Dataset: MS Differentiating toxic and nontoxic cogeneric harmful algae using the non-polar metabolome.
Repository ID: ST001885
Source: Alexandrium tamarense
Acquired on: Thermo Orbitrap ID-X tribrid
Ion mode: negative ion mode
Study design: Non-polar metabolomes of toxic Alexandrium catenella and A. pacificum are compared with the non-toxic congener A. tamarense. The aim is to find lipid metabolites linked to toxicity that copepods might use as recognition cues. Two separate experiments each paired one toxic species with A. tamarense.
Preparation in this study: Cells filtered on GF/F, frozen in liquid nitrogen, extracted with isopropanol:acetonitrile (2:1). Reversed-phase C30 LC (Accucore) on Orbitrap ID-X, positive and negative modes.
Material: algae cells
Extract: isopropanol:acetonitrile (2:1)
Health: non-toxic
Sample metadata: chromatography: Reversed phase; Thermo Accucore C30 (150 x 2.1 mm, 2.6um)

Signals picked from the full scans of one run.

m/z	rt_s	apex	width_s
197.808	41	1.6e7	2
195.811	41	1.3e7	2
199.805	41	7.1e6	2
205.840	41	1.0e6	2
207.837	41	9.9e5	2
255.823	41	5.7e5	2
257.820	41	5.5e5	2
160.842	42	6.5e6	2
162.839	42	6.0e6	2
153.869	42	1.7e6	2
155.866	42	1.3e6	2
158.978	42	6.0e6	6
345.130	42	7.6e5	12
155.911	42	6.5e5	2
274.957	43	1.5e6	12
272.960	43	5.6e6	12
386.939	43	1.8e6	9
500.920	43	5.5e5	9
264.928	44	4.5e6	7
482.860	44	1.1e6	6
490.892	44	1.1e6	7
265.929	44	9.1e5	7
388.937	44	7.8e5	9
366.881	44	2.6e6	6
470.834	44	7.6e5	5
155.911	44	7.2e5	3
484.857	44	5.7e5	6
244.870	45	8.6e6	5
376.910	45	2.9e6	7
370.876	45	9.6e5	6
358.850	45	9.0e5	6
247.868	45	6.5e5	5
586.810	45	5.9e5	5
380.905	45	5.9e5	6
257.897	45	5.8e5	5
238.835	45	5.4e5	4
252.902	45	1.2e7	6
242.873	45	6.4e6	5
256.896	45	3.8e6	6
234.841	45	3.2e6	5
